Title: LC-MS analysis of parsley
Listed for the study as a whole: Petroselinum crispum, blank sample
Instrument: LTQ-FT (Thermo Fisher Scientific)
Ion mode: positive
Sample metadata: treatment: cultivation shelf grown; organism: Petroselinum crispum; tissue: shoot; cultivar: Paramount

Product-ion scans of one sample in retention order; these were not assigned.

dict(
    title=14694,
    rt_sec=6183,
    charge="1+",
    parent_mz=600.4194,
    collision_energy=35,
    mz_array=[583.5262, 582.4875, 542.5644, 432.4731, 420.3282, 419.3315, 393.3879, 392.3859, 375.3201, 301.3373, 287.2192, 222.1945, 221.1550, 208.8127],
    intensity_array=[529, 1000, 91, 144, 215, 164, 243, 133, 146, 143, 111, 101, 382, 113]
)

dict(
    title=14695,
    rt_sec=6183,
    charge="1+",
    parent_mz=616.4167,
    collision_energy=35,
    mz_array=[598.5579, 597.5579, 557.3971, 542.5397, 524.4777, 523.4368, 514.5395, 445.5007, 417.7137, 390.4473, 297.3281, 287.3516, 221.2389, 197.1844],
    intensity_array=[958, 1000, 169, 144, 735, 662, 121, 227, 104, 145, 103, 143, 312, 108]
)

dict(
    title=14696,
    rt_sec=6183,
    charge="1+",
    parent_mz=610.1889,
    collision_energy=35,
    mz_array=[592.4933, 591.5071, 577.0369, 371.0911, 355.1028, 284.9295, 281.2036, 266.9969, 221.0997],
    intensity_array=[23, 35, 25, 49, 1000, 31, 104, 170, 41]
)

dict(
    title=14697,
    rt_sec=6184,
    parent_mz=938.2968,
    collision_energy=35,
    mz_array=[920.7852, 919.6508, 888.9479, 883.9443, 805.5941, 643.4610, 642.6148, 625.5004, 609.3633, 429.1251, 417.2037, 355.1497, 340.9201, 325.0353],
    intensity_array=[79, 120, 76, 70, 70, 159, 141, 1000, 72, 286, 100, 226, 145, 107]
)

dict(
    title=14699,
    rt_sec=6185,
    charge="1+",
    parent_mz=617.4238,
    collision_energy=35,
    mz_array=[599.4448, 598.4936, 581.5583, 559.5438, 525.4445, 524.4528, 431.3614, 413.1247, 391.3558, 300.2736, 299.2251, 287.2159, 221.1358, 209.0776],
    intensity_array=[1000, 322, 88, 71, 145, 185, 123, 59, 131, 49, 60, 68, 165, 69]
)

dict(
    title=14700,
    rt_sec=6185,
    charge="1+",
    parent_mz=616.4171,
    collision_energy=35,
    mz_array=[598.5384, 597.4982, 558.5612, 557.6166, 524.5201, 523.4648, 509.3817, 445.5262, 430.3957, 411.3863, 390.3145, 299.3099, 287.2901, 221.1961],
    intensity_array=[819, 1000, 155, 101, 540, 801, 93, 112, 93, 80, 82, 104, 131, 223]
)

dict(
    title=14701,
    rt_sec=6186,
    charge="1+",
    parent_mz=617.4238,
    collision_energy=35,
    mz_array=[600.5550, 599.4818, 582.3952, 569.3499, 559.6315, 525.4899, 447.3906, 446.7016, 391.3952, 352.3083, 287.2564, 223.1221, 221.2530, 183.2101],
    intensity_array=[1000, 771, 72, 64, 227, 212, 80, 62, 134, 65, 76, 91, 93, 73]
)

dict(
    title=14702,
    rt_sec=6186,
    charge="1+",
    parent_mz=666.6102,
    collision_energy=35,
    mz_array=[657.4427, 649.4658, 648.8085, 635.3281, 634.3955, 617.5987, 606.9357, 603.4088, 599.5381, 516.9901, 505.8973, 466.8237, 406.7249, 353.8848],
    intensity_array=[197, 285, 1000, 172, 172, 180, 552, 276, 447, 278, 212, 228, 230, 186]
)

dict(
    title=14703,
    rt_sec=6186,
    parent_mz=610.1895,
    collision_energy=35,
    mz_array=[592.6910, 591.6233, 576.9998, 415.1733, 371.1649, 355.1058, 284.9662, 281.1371, 267.1013, 221.1103],
    intensity_array=[27, 29, 26, 25, 38, 1000, 29, 107, 170, 62]
)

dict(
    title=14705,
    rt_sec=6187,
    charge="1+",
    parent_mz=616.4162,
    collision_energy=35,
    mz_array=[598.4781, 597.5068, 579.4216, 558.5154, 557.5212, 524.3952, 523.4670, 509.4841, 445.3862, 407.3870, 389.3628, 299.3276, 287.1154, 221.1851],
    intensity_array=[517, 1000, 119, 89, 146, 384, 942, 91, 84, 89, 127, 77, 114, 294]
)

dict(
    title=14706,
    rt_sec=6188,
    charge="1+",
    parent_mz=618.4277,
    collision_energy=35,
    mz_array=[600.5286, 599.4974, 582.5085, 581.8080, 560.6496, 559.4807, 525.4396, 524.6178, 432.4796, 392.4040, 327.3906, 325.2394, 288.2385, 221.2035],
    intensity_array=[948, 1000, 128, 131, 290, 87, 102, 64, 108, 90, 62, 81, 94, 102]
)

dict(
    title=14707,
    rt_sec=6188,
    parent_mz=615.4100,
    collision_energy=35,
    mz_array=[597.4540, 579.4671, 557.4619, 541.4830, 523.4988, 509.4733, 505.4468, 429.3760, 407.2470, 389.3550, 387.4108, 359.2980, 287.3038, 221.1416],
    intensity_array=[965, 107, 113, 56, 1000, 116, 102, 72, 69, 96, 61, 51, 67, 216]
)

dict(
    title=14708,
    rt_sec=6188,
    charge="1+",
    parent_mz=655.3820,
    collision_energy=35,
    mz_array=[637.4252, 636.6142, 609.3198, 597.3934, 563.3326, 549.4473, 505.2227, 491.4808, 457.3757, 384.4587],
    intensity_array=[89, 50, 39, 1000, 369, 222, 26, 43, 21, 53]
)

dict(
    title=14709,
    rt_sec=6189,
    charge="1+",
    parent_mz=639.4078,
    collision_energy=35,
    mz_array=[621.4691, 607.3700, 581.4775, 547.4508, 533.5232, 489.4495, 475.3796, 441.3784, 383.4217],
    intensity_array=[36, 75, 1000, 218, 115, 64, 53, 41, 21]
)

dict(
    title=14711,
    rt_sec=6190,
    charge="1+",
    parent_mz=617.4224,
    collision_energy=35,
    mz_array=[600.5436, 599.4507, 581.5209, 560.4511, 559.4913, 543.5244, 525.5809, 446.4396, 432.4890, 431.4280, 419.4328, 391.2242, 327.4012, 287.3036],
    intensity_array=[270, 1000, 106, 113, 233, 40, 63, 41, 44, 73, 50, 65, 40, 47]
)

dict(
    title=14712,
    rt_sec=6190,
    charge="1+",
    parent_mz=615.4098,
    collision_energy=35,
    mz_array=[597.5776, 596.9205, 579.5474, 557.4679, 541.4472, 523.4236, 509.4088, 505.4118, 429.3099, 417.3911, 389.3589, 387.4148, 287.2565, 221.2173],
    intensity_array=[938, 90, 146, 150, 99, 1000, 87, 118, 82, 58, 92, 58, 59, 194]
)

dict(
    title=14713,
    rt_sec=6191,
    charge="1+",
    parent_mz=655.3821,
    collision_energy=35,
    mz_array=[637.4487, 597.4625, 563.3864, 549.4414, 505.4109, 491.3961, 457.3007, 384.4232, 351.2811],
    intensity_array=[46, 1000, 403, 287, 28, 39, 23, 25, 20]
)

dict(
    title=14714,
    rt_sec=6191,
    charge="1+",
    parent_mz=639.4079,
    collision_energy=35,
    mz_array=[621.4780, 607.3183, 581.4564, 547.4744, 533.5096, 489.4540, 475.3996, 441.4259, 383.4099],
    intensity_array=[35, 38, 1000, 207, 105, 63, 56, 43, 22]
)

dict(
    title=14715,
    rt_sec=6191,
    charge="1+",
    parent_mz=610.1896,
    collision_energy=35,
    mz_array=[591.5703, 415.1241, 371.0999, 355.1544, 281.1242, 267.0241, 221.1181],
    intensity_array=[28, 21, 35, 1000, 80, 182, 45]
)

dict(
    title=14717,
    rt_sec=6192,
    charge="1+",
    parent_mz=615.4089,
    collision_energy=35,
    mz_array=[597.5240, 579.5164, 557.4079, 541.4120, 523.4049, 509.4000, 505.4671, 429.3876, 417.3854, 407.3568, 389.3478, 287.2916, 221.1786, 207.2076],
    intensity_array=[1000, 137, 140, 83, 995, 83, 84, 73, 47, 51, 88, 64, 151, 48]
)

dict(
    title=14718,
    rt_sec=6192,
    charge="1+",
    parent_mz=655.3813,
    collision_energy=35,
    mz_array=[637.5665, 636.9119, 597.4374, 563.3693, 549.4006, 505.4435, 491.3636, 457.3122],
    intensity_array=[31, 35, 1000, 441, 316, 35, 46, 24]
)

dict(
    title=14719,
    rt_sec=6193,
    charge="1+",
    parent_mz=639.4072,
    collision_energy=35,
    mz_array=[621.5212, 581.4179, 547.4698, 533.4332, 489.3854, 475.4683, 441.3582],
    intensity_array=[28, 1000, 185, 110, 51, 48, 45]
)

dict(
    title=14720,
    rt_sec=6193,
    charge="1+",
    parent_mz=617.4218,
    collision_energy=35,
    mz_array=[601.5187, 600.6156, 583.6622, 560.3569, 559.6482, 539.0598, 506.3163, 392.3834, 378.3261, 342.0756, 293.2737, 267.2351, 239.1535, 221.1711],
    intensity_array=[1000, 901, 82, 239, 67, 75, 57, 63, 66, 63, 62, 68, 67, 57]
)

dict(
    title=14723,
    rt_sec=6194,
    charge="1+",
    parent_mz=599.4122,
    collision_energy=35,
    mz_array=[582.5909, 581.4575, 543.4665, 507.3878, 431.3408, 419.3537, 391.3309, 387.4209, 365.4332, 299.3063, 247.1998, 223.2416, 221.1125, 207.0658],
    intensity_array=[172, 1000, 304, 200, 253, 472, 345, 144, 129, 176, 143, 131, 540, 127]
)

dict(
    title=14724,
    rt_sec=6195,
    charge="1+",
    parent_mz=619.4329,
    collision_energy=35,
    mz_array=[601.5647, 600.4702, 583.7127, 560.5987, 544.4741, 539.6218, 527.0978, 474.6675, 448.4332, 431.2248, 392.3873, 313.2805, 312.1920, 221.9836],
    intensity_array=[1000, 525, 87, 243, 74, 58, 140, 54, 56, 76, 56, 56, 63, 89]
)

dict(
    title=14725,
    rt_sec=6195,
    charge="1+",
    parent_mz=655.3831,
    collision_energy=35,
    mz_array=[637.4971, 598.4925, 597.4141, 564.4872, 563.3564, 550.5159, 549.3906, 505.4695, 491.5234, 457.3536],
    intensity_array=[33, 275, 1000, 111, 464, 74, 290, 31, 56, 31]
)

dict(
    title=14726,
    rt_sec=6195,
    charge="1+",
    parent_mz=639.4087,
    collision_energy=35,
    mz_array=[622.5613, 621.4978, 582.4944, 581.4899, 548.4827, 547.4337, 534.5526, 533.4246, 490.4525, 489.3495, 476.4067, 475.4086, 441.4183],
    intensity_array=[29, 25, 638, 1000, 63, 173, 53, 112, 27, 55, 22, 47, 35]
)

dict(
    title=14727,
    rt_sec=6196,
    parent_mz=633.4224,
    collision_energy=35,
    mz_array=[615.5114, 614.5955, 597.8954, 578.2534, 574.1970, 559.4149, 545.5536, 515.5521, 508.7075, 502.4775, 452.3264, 219.8936],
    intensity_array=[853, 1000, 356, 232, 438, 694, 271, 460, 269, 208, 273, 333]
)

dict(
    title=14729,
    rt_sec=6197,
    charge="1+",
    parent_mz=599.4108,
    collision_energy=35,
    mz_array=[582.5460, 581.4574, 543.4005, 507.4229, 431.3414, 419.3701, 391.4474, 387.3337, 377.3893, 365.4148, 299.2240, 287.2507, 223.2214, 221.1267],
    intensity_array=[208, 1000, 308, 304, 340, 550, 378, 203, 136, 158, 209, 139, 150, 655]
)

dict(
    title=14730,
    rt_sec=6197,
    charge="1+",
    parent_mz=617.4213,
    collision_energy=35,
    mz_array=[601.4498, 600.4982, 599.8316, 561.4935, 560.6707, 559.8091, 526.4242, 392.4296, 378.7539, 287.6947, 285.1735, 265.2796, 222.2344, 209.2139],
    intensity_array=[1000, 730, 80, 132, 154, 81, 213, 68, 62, 75, 75, 70, 158, 70]
)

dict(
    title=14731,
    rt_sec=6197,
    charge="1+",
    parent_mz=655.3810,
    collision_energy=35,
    mz_array=[638.4958, 637.5109, 598.4639, 597.3803, 564.4728, 563.3530, 550.4997, 549.3870, 505.2685, 491.3991, 457.3074],
    intensity_array=[26, 26, 430, 1000, 119, 470, 87, 334, 40, 32, 39]
)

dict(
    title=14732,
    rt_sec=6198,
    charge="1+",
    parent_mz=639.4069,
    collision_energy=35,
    mz_array=[621.5040, 582.4579, 581.5002, 548.4658, 547.4459, 534.4742, 533.4250, 489.4489, 475.3918, 441.3381],
    intensity_array=[25, 368, 1000, 36, 163, 29, 121, 39, 34, 30]
)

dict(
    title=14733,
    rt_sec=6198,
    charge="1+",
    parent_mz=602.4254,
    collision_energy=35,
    mz_array=[584.8060, 584.1735, 566.6249, 546.6127, 545.3358, 510.4842, 492.1960, 434.3695, 419.3688, 366.4278, 312.3008, 301.1458, 290.2267, 210.2259],
    intensity_array=[704, 1000, 304, 358, 364, 199, 179, 242, 206, 213, 213, 263, 167, 174]
)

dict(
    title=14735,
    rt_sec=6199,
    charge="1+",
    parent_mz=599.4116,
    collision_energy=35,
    mz_array=[581.4596, 543.4259, 507.4835, 431.3705, 419.4479, 413.4325, 391.3154, 387.3868, 365.3576, 299.2004, 247.1835, 223.1394, 221.1589, 209.1418],
    intensity_array=[949, 261, 552, 364, 344, 156, 436, 302, 177, 283, 152, 206, 1000, 148]
)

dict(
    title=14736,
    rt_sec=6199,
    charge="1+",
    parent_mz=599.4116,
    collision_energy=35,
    mz_array=[582.4766, 581.4936, 543.3197, 507.4263, 431.3719, 419.4063, 391.3187, 387.4244, 377.3741, 365.3797, 299.2380, 223.2454, 221.1395, 209.2204],
    intensity_array=[151, 1000, 295, 444, 248, 439, 371, 181, 140, 126, 170, 157, 621, 126]
)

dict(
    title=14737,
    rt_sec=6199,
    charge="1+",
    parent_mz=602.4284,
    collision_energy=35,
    mz_array=[584.4767, 566.6662, 522.4418, 510.5351, 509.5260, 433.1310, 421.4825, 393.3602, 392.4368, 390.4129, 288.2074, 248.2562, 223.1265, 222.2095],
    intensity_array=[1000, 114, 119, 207, 150, 140, 239, 233, 152, 118, 108, 121, 208, 233]
)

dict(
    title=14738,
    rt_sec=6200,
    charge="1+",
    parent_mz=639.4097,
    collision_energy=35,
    mz_array=[621.5475, 582.4819, 581.4651, 548.5710, 547.5208, 534.4391, 533.4356, 489.4445, 475.4791, 441.3359],
    intensity_array=[23, 357, 1000, 22, 154, 25, 91, 41, 42, 40]
)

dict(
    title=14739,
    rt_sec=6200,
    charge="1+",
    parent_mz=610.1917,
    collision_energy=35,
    mz_array=[592.4540, 576.6976, 550.3481, 547.2458, 537.4244, 531.2245, 518.0905, 496.4354, 455.2872, 438.8050, 356.4070, 355.1548, 284.1415, 281.0758],
    intensity_array=[295, 130, 229, 132, 152, 152, 185, 259, 163, 174, 207, 1000, 140, 326]
)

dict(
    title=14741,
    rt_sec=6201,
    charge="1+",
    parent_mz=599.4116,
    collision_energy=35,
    mz_array=[581.5110, 563.5804, 543.4263, 507.4282, 431.3416, 419.4323, 413.3779, 391.3709, 387.4559, 377.2990, 365.3972, 299.3032, 221.0944, 209.1691],
    intensity_array=[967, 161, 195, 1000, 304, 318, 137, 388, 239, 150, 156, 196, 819, 145]
)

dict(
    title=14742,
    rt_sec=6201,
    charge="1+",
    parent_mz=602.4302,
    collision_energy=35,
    mz_array=[584.5287, 566.6085, 546.4559, 510.3909, 509.5747, 508.7975, 413.7069, 394.4399, 393.4065, 377.4105, 354.3171, 301.3552, 223.1637, 222.2115],
    intensity_array=[1000, 169, 103, 188, 102, 99, 85, 86, 88, 101, 104, 74, 141, 163]
)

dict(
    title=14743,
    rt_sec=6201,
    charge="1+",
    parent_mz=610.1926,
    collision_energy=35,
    mz_array=[596.2111, 593.2979, 592.4649, 552.3286, 542.8445, 539.6061, 532.5958, 531.4163, 518.5010, 496.5742, 495.5944, 406.3821, 355.1072, 284.2531],
    intensity_array=[50, 50, 207, 45, 80, 55, 146, 45, 65, 109, 50, 60, 1000, 50]
)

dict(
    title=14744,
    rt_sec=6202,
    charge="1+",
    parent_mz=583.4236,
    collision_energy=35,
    mz_array=[565.5806, 564.6103, 547.5322, 527.5030, 509.4191, 491.4238, 403.3664, 375.3446, 357.3945, 319.1476, 277.3243, 265.2387, 223.2280, 221.1888],
    intensity_array=[1000, 181, 145, 51, 50, 141, 119, 89, 45, 65, 113, 38, 42, 132]
)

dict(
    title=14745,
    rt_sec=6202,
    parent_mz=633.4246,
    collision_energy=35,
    mz_array=[615.7068, 597.3339, 575.7269, 572.7173, 516.9005, 329.1331],
    intensity_array=[1000, 293, 303, 352, 353, 321]
)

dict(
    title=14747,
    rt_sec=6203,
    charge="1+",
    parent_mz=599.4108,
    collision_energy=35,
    mz_array=[581.4953, 563.4774, 543.3784, 507.4290, 441.4375, 431.4479, 419.3875, 391.3047, 387.4431, 377.3832, 365.3580, 299.2601, 221.1154, 209.2060],
    intensity_array=[623, 106, 95, 1000, 85, 105, 129, 183, 89, 79, 81, 118, 432, 72]
)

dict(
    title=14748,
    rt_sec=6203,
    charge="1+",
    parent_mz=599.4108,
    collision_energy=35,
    mz_array=[583.4742, 565.4678, 545.5660, 509.4496, 508.3981, 421.5088, 420.7113, 393.3303, 378.3169, 366.4078, 300.3326, 222.1158, 221.1708, 209.1782],
    intensity_array=[1000, 165, 75, 646, 189, 55, 91, 98, 56, 65, 59, 150, 130, 60]
)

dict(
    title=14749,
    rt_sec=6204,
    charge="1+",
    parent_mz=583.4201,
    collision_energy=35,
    mz_array=[565.6730, 565.0384, 547.5934, 527.5526, 509.3936, 491.5989, 490.9596, 403.4879, 375.3400, 357.2958, 319.1002, 277.1711, 221.1892, 209.1332],
    intensity_array=[1000, 548, 141, 81, 57, 129, 67, 99, 180, 72, 58, 166, 160, 67]
)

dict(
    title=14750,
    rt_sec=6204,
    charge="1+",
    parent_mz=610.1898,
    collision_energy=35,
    mz_array=[593.1830, 592.4379, 576.8873, 565.0583, 552.5074, 533.3430, 496.1823, 488.9979, 469.5704, 355.1694, 286.0514, 266.8977, 252.0482, 221.2710],
    intensity_array=[38, 359, 52, 35, 32, 45, 87, 35, 38, 1000, 38, 90, 87, 63]
)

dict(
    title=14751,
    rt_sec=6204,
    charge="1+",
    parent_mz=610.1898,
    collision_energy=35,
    mz_array=[593.7205, 537.2407, 519.7328, 419.4245, 372.0529, 357.1567, 356.2123, 355.2012, 284.9843, 282.0489, 277.2169, 268.0217, 256.9962, 209.1096],
    intensity_array=[152, 130, 145, 185, 130, 174, 1000, 931, 141, 129, 140, 292, 163, 141]
)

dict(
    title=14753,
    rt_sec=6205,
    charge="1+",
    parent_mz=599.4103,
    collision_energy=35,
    mz_array=[583.5500, 565.5240, 521.4237, 509.5355, 508.4929, 507.8143, 421.3826, 393.3573, 366.4317, 365.4080, 353.3451, 223.2082, 222.1280, 221.0907],
    intensity_array=[1000, 127, 66, 756, 277, 109, 59, 74, 56, 59, 70, 51, 98, 114]
)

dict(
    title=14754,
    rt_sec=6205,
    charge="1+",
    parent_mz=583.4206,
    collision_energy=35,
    mz_array=[565.6267, 564.9673, 547.5579, 527.4991, 509.5132, 491.4709, 403.4124, 385.4034, 375.3026, 357.4160, 283.2800, 277.2065, 247.1243, 221.1606],
    intensity_array=[1000, 340, 142, 64, 85, 261, 123, 68, 174, 104, 64, 76, 64, 162]
)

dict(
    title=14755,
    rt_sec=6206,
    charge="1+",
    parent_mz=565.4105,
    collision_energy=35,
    mz_array=[547.5839, 546.8069, 509.4388, 473.4058, 459.4402, 407.4591, 385.4319, 379.2661, 357.3003, 265.2823, 247.1125, 221.1353, 209.1398, 207.0550],
    intensity_array=[714, 210, 259, 1000, 170, 125, 241, 166, 367, 112, 156, 370, 151, 134]
)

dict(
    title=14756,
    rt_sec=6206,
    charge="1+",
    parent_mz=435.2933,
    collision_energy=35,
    mz_array=[420.4694, 419.4530, 417.4696, 377.4592, 361.2629, 337.3278, 335.0512, 331.0197, 325.3370, 257.2149, 213.2729, 175.2181, 167.0139, 152.0055],
    intensity_array=[264, 209, 1000, 285, 209, 200, 332, 152, 190, 151, 245, 142, 200, 142]
)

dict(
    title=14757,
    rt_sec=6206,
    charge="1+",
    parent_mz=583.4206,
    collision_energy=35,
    mz_array=[566.4767, 565.4925, 547.5349, 527.3058, 509.4808, 491.4969, 403.3711, 385.4086, 375.3259, 371.1788, 357.4030, 283.3024, 221.2043, 207.2425],
    intensity_array=[391, 1000, 88, 71, 58, 128, 105, 51, 125, 59, 57, 59, 110, 52]
)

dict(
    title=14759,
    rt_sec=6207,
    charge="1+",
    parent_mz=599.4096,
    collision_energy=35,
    mz_array=[583.4825, 565.5589, 509.5185, 508.4829, 507.7318, 419.3857, 379.4477, 378.3958, 365.4182, 353.2960, 223.2203, 222.1421, 221.1011, 207.0245],
    intensity_array=[1000, 176, 865, 353, 66, 49, 61, 49, 51, 50, 55, 99, 123, 52]
)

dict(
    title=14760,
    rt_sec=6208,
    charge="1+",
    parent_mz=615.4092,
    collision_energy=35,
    mz_array=[599.4487, 598.4922, 581.5318, 525.4432, 524.4179, 523.7617, 510.3084, 391.3965, 378.4640, 287.2877, 286.1806, 223.2159, 221.1402, 203.1600],
    intensity_array=[1000, 270, 121, 393, 463, 97, 66, 112, 92, 171, 185, 106, 177, 98]
)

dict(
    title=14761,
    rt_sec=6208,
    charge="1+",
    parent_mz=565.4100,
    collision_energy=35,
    mz_array=[547.5676, 509.4739, 491.4649, 473.4556, 407.4398, 385.4645, 357.2805, 311.3713, 301.3667, 287.2794, 247.1546, 235.2812, 221.1132, 209.2275],
    intensity_array=[954, 356, 195, 1000, 172, 253, 339, 169, 155, 173, 183, 155, 461, 157]
)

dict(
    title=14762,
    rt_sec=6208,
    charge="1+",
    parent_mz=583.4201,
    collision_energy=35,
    mz_array=[566.5654, 565.4871, 548.5053, 547.5615, 527.5270, 509.5569, 492.5095, 491.5218, 404.4212, 403.3714, 385.3648, 375.3547, 247.1423, 221.1401],
    intensity_array=[572, 1000, 70, 114, 68, 85, 65, 229, 62, 131, 85, 141, 65, 128]
)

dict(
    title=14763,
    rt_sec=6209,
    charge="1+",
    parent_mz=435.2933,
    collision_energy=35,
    mz_array=[417.4637, 415.9002, 390.3819, 375.3029, 374.0908, 359.0858, 346.2703, 332.2481, 316.3042, 299.0117, 260.2603, 232.9907, 187.2052, 130.9209],
    intensity_array=[1000, 263, 362, 196, 413, 163, 213, 197, 197, 265, 299, 442, 229, 230]
)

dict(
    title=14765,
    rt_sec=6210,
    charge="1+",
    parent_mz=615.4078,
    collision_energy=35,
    mz_array=[599.5623, 598.5147, 581.3530, 525.4707, 524.4586, 507.3510, 314.1422, 299.2864, 287.2923, 286.1797, 237.0942, 233.0833, 222.2165, 221.2015],
    intensity_array=[1000, 370, 214, 947, 490, 89, 139, 117, 137, 495, 89, 101, 106, 89]
)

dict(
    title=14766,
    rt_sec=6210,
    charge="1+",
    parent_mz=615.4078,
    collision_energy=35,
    mz_array=[598.5787, 597.4360, 579.5142, 524.4767, 523.4335, 407.3194, 389.3887, 378.2952, 377.3531, 312.2479, 287.3313, 286.2356, 233.2410, 221.0682],
    intensity_array=[318, 467, 63, 390, 1000, 70, 85, 76, 118, 64, 131, 300, 68, 193]
)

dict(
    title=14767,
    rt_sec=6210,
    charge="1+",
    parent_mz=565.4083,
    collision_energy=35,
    mz_array=[547.4363, 509.4575, 491.4811, 473.3481, 407.4832, 385.4495, 371.4092, 357.4212, 331.2067, 311.3273, 277.2055, 221.0512, 209.1419, 181.1001],
    intensity_array=[649, 300, 113, 1000, 146, 213, 138, 282, 108, 137, 121, 378, 135, 108]
)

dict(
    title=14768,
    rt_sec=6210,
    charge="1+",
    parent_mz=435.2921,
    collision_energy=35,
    mz_array=[417.4414, 391.1681, 377.3132, 363.0038, 359.3075, 351.2207, 337.1278, 319.3814, 306.2299, 267.0589, 246.9789, 239.1900, 237.2667, 185.0575],
    intensity_array=[631, 686, 954, 677, 749, 568, 1000, 784, 703, 501, 531, 742, 570, 713]
)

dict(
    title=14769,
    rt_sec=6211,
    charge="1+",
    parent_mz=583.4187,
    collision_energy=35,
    mz_array=[566.5362, 565.4536, 547.6443, 527.5582, 509.4872, 491.5148, 403.4786, 377.4407, 375.4183, 247.0661, 233.1906, 221.1911, 208.9982, 207.1219],
    intensity_array=[453, 1000, 207, 126, 114, 278, 87, 74, 128, 80, 75, 167, 85, 86]
)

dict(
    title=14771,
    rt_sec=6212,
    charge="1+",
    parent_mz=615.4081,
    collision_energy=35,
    mz_array=[598.5568, 597.4375, 579.4965, 524.4238, 523.3768, 389.4317, 378.3375, 377.2717, 312.3434, 287.2254, 286.2458, 285.2041, 233.2226, 221.1888],
    intensity_array=[268, 435, 72, 461, 1000, 74, 85, 109, 77, 139, 290, 67, 74, 196]
)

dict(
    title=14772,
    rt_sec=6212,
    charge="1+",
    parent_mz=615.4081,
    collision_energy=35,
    mz_array=[599.5783, 598.7104, 581.4709, 559.3931, 525.4476, 524.4892, 407.3679, 361.2336, 360.3345, 353.1738, 287.3409, 286.3484, 225.0849, 220.9993],
    intensity_array=[1000, 376, 209, 151, 732, 638, 109, 98, 104, 239, 216, 397, 151, 310]
)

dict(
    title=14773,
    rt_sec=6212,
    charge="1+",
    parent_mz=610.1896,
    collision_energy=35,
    mz_array=[592.4214, 591.3889, 578.5178, 577.4609, 563.3355, 560.1874, 559.2172, 549.3529, 532.4153, 531.4105, 515.5234, 355.1509],
    intensity_array=[525, 1000, 38, 79, 33, 35, 61, 34, 95, 262, 40, 46]
)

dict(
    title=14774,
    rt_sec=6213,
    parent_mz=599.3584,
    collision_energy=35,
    mz_array=[581.4387, 563.5100, 507.4784, 493.4534, 489.5378, 441.4764, 415.3898, 391.2787, 377.3854, 364.3275, 299.3650, 233.1633, 221.0943, 209.1754],
    intensity_array=[424, 68, 1000, 38, 41, 67, 42, 51, 53, 45, 37, 35, 141, 45]
)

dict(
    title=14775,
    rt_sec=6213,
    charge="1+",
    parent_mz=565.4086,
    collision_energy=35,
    mz_array=[548.4806, 547.4505, 510.4805, 509.4517, 474.5312, 473.3259, 407.3565, 385.4529, 356.8519, 287.3030, 265.2301, 247.1708, 221.2081, 209.1899],
    intensity_array=[368, 712, 165, 356, 436, 1000, 191, 267, 177, 152, 169, 181, 411, 170]
)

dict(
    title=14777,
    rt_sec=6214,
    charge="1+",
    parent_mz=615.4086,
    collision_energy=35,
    mz_array=[597.5413, 579.5795, 523.4629, 505.3453, 441.3418, 389.2767, 377.3948, 312.3795, 311.2624, 287.2751, 286.2877, 285.1955, 221.2133, 207.1508],
    intensity_array=[473, 86, 1000, 64, 60, 66, 103, 65, 53, 58, 261, 82, 172, 59]
)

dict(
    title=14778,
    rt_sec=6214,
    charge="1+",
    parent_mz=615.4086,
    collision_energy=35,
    mz_array=[598.5365, 597.4820, 524.3958, 523.4045, 389.3305, 378.4099, 377.3538, 312.3091, 287.2764, 286.2507, 285.1880, 233.1324, 225.0410, 221.1007],
    intensity_array=[383, 448, 609, 1000, 95, 90, 111, 84, 160, 345, 73, 116, 83, 215]
)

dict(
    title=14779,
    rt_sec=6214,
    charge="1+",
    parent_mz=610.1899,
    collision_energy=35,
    mz_array=[592.4592, 591.3435, 578.2371, 577.3900, 563.5181, 560.4279, 559.3601, 550.4771, 549.4662, 532.3912, 531.3707, 515.3887],
    intensity_array=[551, 1000, 32, 78, 37, 41, 81, 26, 29, 135, 248, 53]
)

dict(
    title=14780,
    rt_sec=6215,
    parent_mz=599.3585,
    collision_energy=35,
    mz_array=[581.4813, 563.5204, 507.3999, 493.4652, 489.5338, 441.3572, 415.3851, 391.4700, 377.3797, 364.3658, 299.3340, 281.1898, 221.1127, 209.1479],
    intensity_array=[399, 86, 1000, 39, 43, 68, 44, 48, 50, 44, 39, 58, 154, 34]
)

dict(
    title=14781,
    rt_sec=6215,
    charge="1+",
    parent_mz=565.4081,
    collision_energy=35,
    mz_array=[548.5665, 547.4807, 510.4905, 509.4012, 474.4421, 473.4210, 357.3156, 311.2843, 275.1679, 237.0189, 221.1684, 209.2024, 207.1430, 185.1437],
    intensity_array=[731, 1000, 219, 537, 650, 1000, 487, 224, 266, 216, 754, 344, 256, 231]
)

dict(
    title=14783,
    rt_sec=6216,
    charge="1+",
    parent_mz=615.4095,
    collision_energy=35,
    mz_array=[597.5714, 579.4879, 523.4083, 505.5084, 441.4145, 407.4243, 389.3469, 377.3970, 312.2557, 286.3452, 233.1514, 221.1229, 209.1672, 207.1185],
    intensity_array=[580, 93, 1000, 58, 77, 67, 73, 167, 63, 271, 59, 161, 54, 54]
)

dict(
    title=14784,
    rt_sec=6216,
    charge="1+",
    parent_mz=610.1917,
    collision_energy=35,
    mz_array=[592.3828, 591.3590, 578.4364, 577.4455, 563.3664, 560.3954, 559.3622, 549.3730, 532.4211, 531.3723, 515.4886],
    intensity_array=[346, 1000, 24, 82, 40, 31, 109, 35, 96, 247, 48]
)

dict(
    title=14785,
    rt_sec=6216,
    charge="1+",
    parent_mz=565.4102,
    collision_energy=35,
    mz_array=[548.5816, 547.4711, 510.5214, 509.4392, 474.4442, 473.3561, 407.4756, 385.3281, 371.4408, 357.3055, 235.1567, 221.2036, 209.1316, 207.1572],
    intensity_array=[797, 1000, 263, 338, 678, 966, 269, 391, 206, 458, 182, 480, 236, 179]
)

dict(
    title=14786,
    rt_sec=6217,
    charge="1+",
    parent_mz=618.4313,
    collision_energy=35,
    mz_array=[600.5719, 599.5837, 560.5118, 526.2442, 525.5630, 524.6532, 467.0584, 436.1312, 335.3811, 287.2834, 286.2291, 222.0395, 221.1158, 212.0312],
    intensity_array=[590, 1000, 138, 139, 443, 105, 101, 125, 160, 216, 314, 95, 209, 88]
)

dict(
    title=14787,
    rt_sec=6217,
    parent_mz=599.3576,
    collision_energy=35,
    mz_array=[581.5541, 563.5314, 507.4296, 489.4440, 441.3676, 415.4053, 391.4407, 377.3148, 364.3224, 299.3366, 281.2710, 233.1144, 221.1459, 209.2104],
    intensity_array=[419, 80, 1000, 41, 75, 43, 51, 61, 52, 41, 48, 41, 163, 54]
)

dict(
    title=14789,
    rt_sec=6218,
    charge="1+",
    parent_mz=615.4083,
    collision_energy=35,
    mz_array=[597.4888, 579.4909, 557.5302, 523.4077, 441.4591, 439.4088, 407.3490, 389.3492, 377.2803, 312.3395, 286.1874, 285.1828, 233.0924, 221.1475],
    intensity_array=[492, 105, 56, 1000, 51, 48, 58, 87, 121, 88, 283, 77, 67, 161]
)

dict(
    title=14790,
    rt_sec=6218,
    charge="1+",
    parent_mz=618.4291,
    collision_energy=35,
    mz_array=[600.5692, 599.5184, 581.4877, 563.6539, 559.5190, 525.5341, 524.7190, 351.9930, 342.2947, 287.3114, 286.2788, 285.2321, 222.0462, 189.0602],
    intensity_array=[226, 1000, 291, 100, 180, 218, 327, 46, 56, 175, 255, 59, 74, 47]
)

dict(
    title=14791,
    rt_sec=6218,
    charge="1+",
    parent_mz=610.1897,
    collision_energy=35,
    mz_array=[594.3110, 593.3676, 579.2996, 561.4076, 533.5209, 373.1329, 357.1039, 356.0684, 355.0146, 283.0818, 281.1243, 268.9905, 267.9839, 267.1270],
    intensity_array=[180, 772, 148, 97, 141, 71, 1000, 427, 592, 68, 70, 139, 64, 141]
)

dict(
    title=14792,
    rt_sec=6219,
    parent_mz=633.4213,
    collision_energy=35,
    mz_array=[615.3569, 599.2961, 597.6390, 587.3196, 569.2952, 527.0492, 409.4771, 392.0438, 383.1481, 306.3206, 299.3376, 237.2041, 235.0716, 221.2241],
    intensity_array=[1000, 105, 167, 109, 69, 88, 232, 64, 64, 113, 74, 143, 89, 74]
)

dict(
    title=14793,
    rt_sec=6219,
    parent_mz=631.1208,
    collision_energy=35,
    mz_array=[613.4769, 612.4789, 587.5380, 581.5834, 572.7159, 555.3828, 539.4553, 406.0807, 405.3976, 291.2444, 251.0939, 245.2678, 221.0663, 208.8276],
    intensity_array=[1000, 215, 176, 189, 68, 140, 205, 45, 48, 48, 48, 54, 72, 45]
)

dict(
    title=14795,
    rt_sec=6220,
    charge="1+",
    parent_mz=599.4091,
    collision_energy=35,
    mz_array=[582.5434, 581.4880, 563.4416, 508.4634, 507.4321, 493.4069, 441.3523, 419.4821, 391.3456, 377.3474, 364.3859, 299.2935, 221.1428, 209.1837],
    intensity_array=[139, 771, 124, 48, 1000, 51, 95, 46, 75, 90, 47, 56, 180, 50]
)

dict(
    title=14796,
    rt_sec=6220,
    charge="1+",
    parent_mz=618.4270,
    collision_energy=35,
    mz_array=[600.6469, 599.5720, 582.6493, 581.5038, 560.7548, 559.6768, 526.1392, 524.9749, 396.7029, 325.2440, 301.2714, 287.2476, 286.1621, 181.0967],
    intensity_array=[282, 1000, 79, 199, 175, 169, 151, 287, 92, 93, 102, 195, 286, 89]
)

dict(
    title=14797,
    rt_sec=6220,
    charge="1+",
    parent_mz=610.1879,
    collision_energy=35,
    mz_array=[594.3604, 593.4138, 579.3553, 561.4316, 551.4621, 533.3754, 517.4403, 357.1314, 356.1107, 355.1747, 281.2341, 269.2250, 267.1011, 220.9898],
    intensity_array=[78, 1000, 128, 111, 32, 164, 44, 487, 271, 352, 35, 34, 93, 26]
)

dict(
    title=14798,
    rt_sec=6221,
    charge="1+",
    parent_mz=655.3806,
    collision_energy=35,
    mz_array=[637.3651, 636.6192, 597.4953, 563.3925, 549.4177, 539.4398, 505.4370, 491.3350, 384.2787],
    intensity_array=[45, 30, 1000, 299, 282, 22, 26, 41, 26]
)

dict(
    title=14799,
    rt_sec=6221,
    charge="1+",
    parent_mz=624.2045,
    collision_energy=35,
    mz_array=[606.6979, 605.4490, 595.4305, 587.7312, 574.3824, 573.4402, 566.4737, 565.5912, 564.7405, 563.3718, 546.3057, 531.5382, 467.3962, 355.2124],
    intensity_array=[511, 1000, 54, 67, 349, 421, 938, 797, 258, 144, 56, 265, 54, 300]
)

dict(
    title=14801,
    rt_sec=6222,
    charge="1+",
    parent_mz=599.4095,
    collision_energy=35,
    mz_array=[582.4869, 581.4581, 563.4367, 508.4969, 507.4305, 441.3206, 419.4216, 391.3858, 377.3762, 365.3419, 364.4106, 299.2702, 281.2202, 221.1179],
    intensity_array=[137, 747, 118, 52, 1000, 84, 54, 90, 93, 49, 52, 50, 51, 183]
)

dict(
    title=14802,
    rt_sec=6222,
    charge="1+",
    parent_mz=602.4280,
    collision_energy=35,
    mz_array=[584.5583, 583.5896, 582.4942, 566.4439, 546.3747, 522.3953, 510.4549, 509.3970, 508.4148, 288.2034, 287.3118, 223.1828, 222.1380, 210.1054],
    intensity_array=[1000, 108, 53, 112, 44, 57, 514, 317, 70, 48, 39, 49, 70, 38]
)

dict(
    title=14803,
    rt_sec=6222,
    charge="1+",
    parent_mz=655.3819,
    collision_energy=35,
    mz_array=[637.5121, 636.6751, 597.4775, 595.5151, 563.4060, 549.3416, 505.5373, 491.4539, 457.3878],
    intensity_array=[60, 32, 1000, 21, 358, 296, 33, 52, 40]
)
